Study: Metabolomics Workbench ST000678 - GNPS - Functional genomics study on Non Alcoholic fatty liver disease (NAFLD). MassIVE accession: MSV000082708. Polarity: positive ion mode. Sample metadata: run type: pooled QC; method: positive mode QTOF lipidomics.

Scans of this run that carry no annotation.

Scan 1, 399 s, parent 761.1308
#mass,Rel. Int.
125.000,49
184.073,999

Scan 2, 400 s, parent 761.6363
#mass,Rel. Int.
125.000,80
184.073,999
185.075,434
759.163,140

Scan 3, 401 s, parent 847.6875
#mass,Rel. Int.
184.071,128
760.584,999
789.610,95

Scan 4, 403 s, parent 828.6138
#mass,Rel. Int.
184.073,118
770.605,111
828.610,999

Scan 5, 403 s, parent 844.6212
#mass,Rel. Int.
184.072,114
786.600,999

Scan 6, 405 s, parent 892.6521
#mass,Rel. Int.
184.076,160
568.568,51
627.534,43
810.566,73
810.607,133
832.570,80
834.566,176
834.606,999
874.633,59
874.670,88
874.702,50

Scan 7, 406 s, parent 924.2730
#mass,Rel. Int.
221.082,12
223.064,22
266.999,32
281.052,71
297.083,23
341.019,99
355.071,292
371.102,286
415.039,14
429.089,244
445.120,193
503.108,37
519.139,36
651.145,15
889.232,171
924.272,999

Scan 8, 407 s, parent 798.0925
#mass,Rel. Int.
184.073,418
185.075,42
603.532,40
625.514,137
626.532,59
749.508,196
750.512,120
786.601,999
787.602,968
798.094,349

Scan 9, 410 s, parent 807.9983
#mass,Rel. Int.
146.984,49
184.074,549
185.075,48
625.515,363
749.507,470
786.609,829
787.610,999
788.614,496

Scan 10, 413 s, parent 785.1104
#mass,Rel. Int.
184.072,999
185.074,81
760.592,43

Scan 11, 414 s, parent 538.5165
#mass,Rel. Int.
147.062,67
148.063,54
207.041,44
223.085,40
236.236,136
264.266,433
265.019,65
281.048,293
282.046,50
282.056,63
282.278,120
283.049,484
326.971,83
327.960,62
328.965,47
343.017,140
416.029,62
417.033,70
417.053,80
490.493,42
502.490,60
502.517,47
503.488,155
505.106,411
520.505,999
521.133,258
521.489,44
538.522,388

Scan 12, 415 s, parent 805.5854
#mass,Rel. Int.
184.074,139
746.556,45
746.603,98
747.610,999

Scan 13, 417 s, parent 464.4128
#mass,Rel. Int.
405.374,999
447.396,120

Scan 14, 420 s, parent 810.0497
#mass,Rel. Int.
184.072,999
810.059,89

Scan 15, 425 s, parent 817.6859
#mass,Rel. Int.
184.073,191
634.524,40
758.518,244
759.631,999
817.682,222

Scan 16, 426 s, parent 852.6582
#mass,Rel. Int.
184.073,106
574.518,172
794.603,999
852.650,457

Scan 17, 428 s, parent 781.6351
#mass,Rel. Int.
598.552,543
722.546,999

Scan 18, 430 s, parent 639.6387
#mass,Rel. Int.
88.113,277
264.267,45
264.279,31
510.294,14
516.517,35
534.530,200
552.533,16
552.549,19
621.615,15
622.307,51
622.425,35
637.614,46
639.638,999

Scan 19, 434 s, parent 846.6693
#mass,Rel. Int.
184.073,119
788.617,999

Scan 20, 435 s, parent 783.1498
#mass,Rel. Int.
184.074,524
185.086,252
642.551,169
724.553,999

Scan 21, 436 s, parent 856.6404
#mass,Rel. Int.
184.074,107
797.638,9
798.637,156
856.645,999

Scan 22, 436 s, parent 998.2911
#mass,Rel. Int.
221.084,10
223.064,13
266.999,23
281.051,63
297.083,15
341.017,76
355.070,198
371.102,214
415.037,14
429.090,165
445.121,145
503.108,82
519.140,32
947.226,9
963.253,152
998.291,999

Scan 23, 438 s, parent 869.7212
#mass,Rel. Int.
184.073,128
811.670,999
869.723,210

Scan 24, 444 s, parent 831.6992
#mass,Rel. Int.
184.072,245
773.651,266
831.696,999

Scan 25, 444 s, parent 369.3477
#mass,Rel. Int.
97.100,62
135.118,55
147.116,200
161.130,80
369.346,999

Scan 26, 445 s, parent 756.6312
#mass,Rel. Int.
224.238,43
236.237,220
363.292,126
364.291,124
558.565,129
576.575,544
615.560,164
738.627,999

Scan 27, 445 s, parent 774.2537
#mass,Rel. Int.
184.073,999
185.076,99
774.259,93

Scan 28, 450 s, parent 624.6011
#mass,Rel. Int.
59.062,102
135.121,19
147.116,10
326.285,15
327.254,188
329.303,15
407.310,8
435.345,135
456.214,17
463.354,9
491.398,9
519.441,18
548.515,19
557.508,32
568.314,10
575.546,32
588.565,10
589.492,134
589.518,182
589.545,129
606.586,90
607.517,30
607.570,120
607.598,20
607.620,83
624.610,999

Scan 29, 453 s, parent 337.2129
#mass,Rel. Int.
59.062,999
337.210,636

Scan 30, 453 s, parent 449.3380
#mass,Rel. Int.
59.062,531
419.312,204
419.813,40
449.340,999

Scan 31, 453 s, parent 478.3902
#mass,Rel. Int.
88.113,999
478.385,916

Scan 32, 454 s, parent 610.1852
#mass,Rel. Int.
147.066,18
221.083,85
266.997,80
281.051,92
311.257,55
313.273,145
326.966,19
337.274,131
339.291,54
355.070,450
400.984,49
415.037,36
575.504,320
577.124,22
593.514,25
610.184,999

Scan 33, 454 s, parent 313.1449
#mass,Rel. Int.
57.071,53
81.070,44
85.103,78
91.055,707
149.022,999
205.080,319
239.075,65

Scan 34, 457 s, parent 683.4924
#mass,Rel. Int.
498.270,50
553.332,83
554.337,109
609.393,84
610.400,195
665.459,43
666.465,999

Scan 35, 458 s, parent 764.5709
#mass,Rel. Int.
101.106,16
102.128,88
439.205,13
495.253,9
495.268,11
551.322,38
551.357,13
579.535,113
607.385,44
663.459,201
764.567,999

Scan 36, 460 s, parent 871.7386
#mass,Rel. Int.
184.073,145
813.684,999
871.733,192

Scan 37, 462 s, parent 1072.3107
#mass,Rel. Int.
221.084,12
223.064,9
266.999,20
281.050,51
297.083,11
341.017,57
355.070,193
371.101,176
415.035,11
429.089,125
445.120,128
503.107,62
519.139,25
577.128,17
799.183,8
815.213,9
1021.241,12
1037.271,142
1072.307,999

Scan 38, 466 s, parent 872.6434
#mass,Rel. Int.
184.072,105
813.576,66
813.688,74
814.687,999
872.650,339

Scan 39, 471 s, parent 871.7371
#mass,Rel. Int.
184.072,125
813.683,999

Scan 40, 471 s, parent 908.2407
#mass,Rel. Int.
223.063,16
266.999,25
281.051,53
297.083,21
341.016,72
355.071,186
371.103,215
429.088,108
445.120,159
503.107,15
519.137,21
521.121,12
850.673,9
908.241,999

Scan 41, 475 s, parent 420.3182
#mass,Rel. Int.
88.108,17
88.117,51
150.024,67
162.937,70
264.264,59
264.270,148
313.013,372
325.043,98
411.312,332
411.350,148
420.316,999

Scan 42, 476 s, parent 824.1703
#mass,Rel. Int.
640.598,667
641.604,254
764.590,999
765.596,508
824.167,60

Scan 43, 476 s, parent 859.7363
#mass,Rel. Int.
184.073,112
801.683,999
859.727,250

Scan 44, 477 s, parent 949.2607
#mass,Rel. Int.
59.061,75
765.583,85
824.671,44
949.252,999

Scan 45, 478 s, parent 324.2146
#mass,Rel. Int.
149.023,405
205.085,273
223.113,48
279.106,18
279.157,359
279.172,90
324.216,999

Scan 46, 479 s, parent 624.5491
#mass,Rel. Int.
313.276,42
325.280,88
327.288,110
337.280,56
339.291,91
575.536,75
589.520,999
589.566,50
606.578,80
606.611,51
607.542,59
607.575,48
607.599,56

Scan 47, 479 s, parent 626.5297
#mass,Rel. Int.
236.236,44
277.218,58
295.221,108
309.244,98
309.252,42
311.273,42
327.254,248
353.257,44
353.280,89
355.306,45
381.297,52
383.309,96
409.327,86
409.351,54
437.358,142
493.427,74
503.485,74
521.444,65
549.530,78
559.540,142
573.535,136
590.597,81
591.531,456
591.573,165
608.573,105
608.600,185
609.507,417
626.530,999

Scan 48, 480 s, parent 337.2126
#mass,Rel. Int.
59.063,999
279.098,101
337.214,683

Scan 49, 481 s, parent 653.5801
#mass,Rel. Int.
59.063,999
88.112,63
199.142,63
263.247,144
354.262,56
355.284,737
356.290,589
379.285,389
380.272,87
380.295,458
407.315,149
408.322,299
434.972,123
435.349,93
436.346,124
464.364,96
492.412,82
520.450,393
576.502,195
576.523,249
603.563,182
617.604,74
618.548,184
618.575,202
635.615,261
636.406,75
636.543,112

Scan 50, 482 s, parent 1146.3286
#mass,Rel. Int.
221.084,19
223.063,12
267.000,28
281.051,75
297.081,15
341.019,78
355.071,242
371.103,244
415.037,14
429.090,218
445.121,184
503.108,86
519.139,42
577.125,25
651.145,17
741.197,11
889.236,13
1095.257,25
1111.292,254
1142.660,11
1146.328,999

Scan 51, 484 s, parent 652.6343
#mass,Rel. Int.
59.063,44
245.238,42
263.237,69
286.271,26
337.278,117
355.284,564
369.354,56
379.283,383
407.327,99
435.347,90
519.423,71
519.445,49
519.467,26
547.463,107
547.493,41
575.507,245
603.565,57
617.517,29
617.544,43
617.573,213
634.596,56
634.629,58
634.658,24
635.386,29
635.513,54
635.554,59
635.634,29
652.630,999
